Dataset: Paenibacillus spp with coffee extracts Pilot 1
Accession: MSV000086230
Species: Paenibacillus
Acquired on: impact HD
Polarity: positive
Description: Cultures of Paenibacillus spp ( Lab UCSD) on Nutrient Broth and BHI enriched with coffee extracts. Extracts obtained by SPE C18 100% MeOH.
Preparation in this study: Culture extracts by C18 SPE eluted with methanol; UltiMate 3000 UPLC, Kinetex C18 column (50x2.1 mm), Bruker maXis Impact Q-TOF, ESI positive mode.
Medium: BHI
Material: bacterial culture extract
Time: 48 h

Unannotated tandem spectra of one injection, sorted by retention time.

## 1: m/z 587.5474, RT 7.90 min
over 70%: m/z 587.547
30 to 70%: m/z 519.258
10 to 30%: m/z 520.260
up to 10%: m/z 186.971 / 585.448 / 521.263 / 172.955 / 585.533 / 104.962 / 184.865 / 176.041 / 90.942 / 64.935

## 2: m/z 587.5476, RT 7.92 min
over 70%: m/z 587.546
30 to 70%: m/z 519.258
10 to 30%: m/z 585.448 / 520.260
up to 10%: m/z 104.959 / 186.972 / 172.957 / 90.940 / 521.266 / 474.308 / 184.864

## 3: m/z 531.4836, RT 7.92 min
over 70%: m/z 531.483
up to 10%: m/z 458.393 / 158.939 / 104.959 / 123.086 / 132.962 / 459.396 / 186.970 / 229.136 / 176.042 / 176.991 / 184.867 / 460.412 / 529.366 / 200.930 / 301.201 / 392.342 / 90.941 / 146.975 / 529.413 / 465.240 / 217.023

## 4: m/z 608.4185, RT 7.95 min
over 70%: m/z 608.419
10 to 30%: m/z 240.947 / 186.973
up to 10%: m/z 254.966 / 605.422 / 172.955 / 228.962 / 175.010 / 104.958 / 184.867 / 90.941 / 158.937 / 162.022 / 123.010 / 176.042 / 176.987 / 214.945 / 606.421 / 605.362

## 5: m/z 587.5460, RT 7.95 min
over 70%: m/z 587.546
30 to 70%: m/z 519.258
10 to 30%: m/z 585.447
up to 10%: m/z 520.262 / 104.959 / 585.530 / 172.954 / 521.268 / 268.983 / 123.010

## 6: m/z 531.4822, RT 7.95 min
over 70%: m/z 531.483
10 to 30%: m/z 458.391
up to 10%: m/z 104.958 / 176.039 / 172.956 / 460.403 / 392.347 / 175.013 / 123.085 / 158.936 / 459.391 / 189.028 / 315.176 / 132.957 / 166.981 / 134.976 / 64.937 / 191.006 / 289.162 / 231.078

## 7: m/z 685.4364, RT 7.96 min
over 70%: m/z 685.436
up to 10%: m/z 519.256 / 254.964

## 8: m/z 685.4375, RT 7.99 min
over 70%: m/z 685.437
up to 10%: m/z 519.257 / 683.630

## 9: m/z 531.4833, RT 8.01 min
over 70%: m/z 531.483
10 to 30%: m/z 458.391
up to 10%: m/z 176.041 / 104.960 / 123.087 / 186.973 / 184.868 / 172.956 / 459.396 / 132.958 / 158.941 / 265.090 / 160.993 / 299.111 / 460.402 / 166.988 / 392.338 / 461.420 / 240.948 / 176.989

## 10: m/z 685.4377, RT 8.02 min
over 70%: m/z 685.438
up to 10%: m/z 172.956 / 519.257

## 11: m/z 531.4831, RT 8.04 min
over 70%: m/z 531.481
10 to 30%: m/z 458.393 / 459.401 / 172.953 / 184.866 / 176.041 / 123.088
up to 10%: m/z 176.990 / 90.943 / 104.961 / 315.175 / 175.009 / 160.992 / 228.966 / 229.135 / 186.973 / 392.344 / 162.027 / 529.449 / 132.961 / 460.410 / 377.229 / 105.964 / 166.983 / 209.923

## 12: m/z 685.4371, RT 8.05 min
over 70%: m/z 685.437
up to 10%: m/z 104.959 / 519.255

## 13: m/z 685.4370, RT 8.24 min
over 70%: m/z 685.437

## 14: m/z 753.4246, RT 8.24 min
over 70%: m/z 685.437
30 to 70%: m/z 686.440
10 to 30%: m/z 88.076 / 687.444

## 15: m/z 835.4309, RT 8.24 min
over 70%: m/z 685.438
30 to 70%: m/z 686.441
10 to 30%: m/z 687.447

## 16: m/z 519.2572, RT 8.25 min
over 70%: m/z 519.257
up to 10%: m/z 123.085 / 104.959 / 444.380 / 446.395 / 517.378 / 517.463 / 184.869 / 172.957 / 517.332 / 378.330 / 186.972 / 380.977

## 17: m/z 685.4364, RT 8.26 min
over 70%: m/z 685.436

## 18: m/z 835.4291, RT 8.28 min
over 70%: m/z 685.436
30 to 70%: m/z 686.439
10 to 30%: m/z 687.442

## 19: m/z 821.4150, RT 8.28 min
over 70%: m/z 685.436
30 to 70%: m/z 686.440
10 to 30%: m/z 687.446
up to 10%: m/z 158.128

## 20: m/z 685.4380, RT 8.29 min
over 70%: m/z 685.438

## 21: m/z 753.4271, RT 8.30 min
over 70%: m/z 685.437
30 to 70%: m/z 686.440
10 to 30%: m/z 687.443
up to 10%: m/z 88.076

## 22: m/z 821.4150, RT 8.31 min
over 70%: m/z 685.438
30 to 70%: m/z 686.439
10 to 30%: m/z 687.447

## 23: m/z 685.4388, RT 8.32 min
over 70%: m/z 685.439

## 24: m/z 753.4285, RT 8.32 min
over 70%: m/z 685.439
30 to 70%: m/z 686.441
10 to 30%: m/z 687.445 / 88.076

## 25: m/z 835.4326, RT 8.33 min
over 70%: m/z 685.438
30 to 70%: m/z 686.441
10 to 30%: m/z 687.445

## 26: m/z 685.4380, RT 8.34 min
over 70%: m/z 685.438

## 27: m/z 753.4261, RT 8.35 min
over 70%: m/z 685.437
30 to 70%: m/z 686.440
10 to 30%: m/z 687.445
up to 10%: m/z 88.076

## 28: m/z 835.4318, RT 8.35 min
over 70%: m/z 685.438
30 to 70%: m/z 686.441
10 to 30%: m/z 687.445

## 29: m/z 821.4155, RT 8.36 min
over 70%: m/z 685.438
30 to 70%: m/z 686.441
10 to 30%: m/z 687.445

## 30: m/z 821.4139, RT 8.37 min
over 70%: m/z 685.437
30 to 70%: m/z 686.441
10 to 30%: m/z 687.443

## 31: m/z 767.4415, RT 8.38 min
over 70%: m/z 685.435
30 to 70%: m/z 686.440
10 to 30%: m/z 102.094
up to 10%: m/z 687.442

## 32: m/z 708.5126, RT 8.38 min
over 70%: m/z 551.324 / 495.261
30 to 70%: m/z 607.390 / 663.452 / 496.265 / 552.328
10 to 30%: m/z 608.395 / 664.459 / 439.194 / 609.397
up to 10%: m/z 497.276 / 440.201 / 186.972 / 383.133 / 553.331

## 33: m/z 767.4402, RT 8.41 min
over 70%: m/z 685.435
30 to 70%: m/z 686.438
10 to 30%: m/z 102.094
up to 10%: m/z 687.442

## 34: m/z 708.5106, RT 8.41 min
over 70%: m/z 495.261 / 551.324
30 to 70%: m/z 607.390 / 663.454 / 552.331 / 608.394 / 496.264
10 to 30%: m/z 664.456 / 439.190
up to 10%: m/z 553.334 / 609.397 / 497.263

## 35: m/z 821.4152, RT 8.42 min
over 70%: m/z 685.436
30 to 70%: m/z 686.440
10 to 30%: m/z 687.442

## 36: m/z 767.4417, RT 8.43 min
over 70%: m/z 685.437
30 to 70%: m/z 686.440
10 to 30%: m/z 102.094 / 687.442

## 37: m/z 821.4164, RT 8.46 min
over 70%: m/z 685.437
30 to 70%: m/z 686.442
10 to 30%: m/z 687.444

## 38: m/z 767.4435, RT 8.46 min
over 70%: m/z 685.438
30 to 70%: m/z 686.442
10 to 30%: m/z 102.094 / 687.443

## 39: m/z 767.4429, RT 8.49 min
over 70%: m/z 685.438
30 to 70%: m/z 686.441 / 102.094
10 to 30%: m/z 687.444

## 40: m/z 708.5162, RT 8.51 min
over 70%: m/z 495.265 / 551.326 / 607.391
30 to 70%: m/z 663.457 / 608.397 / 552.329
10 to 30%: m/z 496.269 / 664.461 / 439.199 / 609.402
up to 10%: m/z 553.327 / 254.966 / 665.450 / 525.354 / 383.132 / 172.955 / 497.272 / 705.430 / 409.259 / 176.043 / 240.948 / 176.988 / 705.383 / 440.201 / 447.287 / 706.485
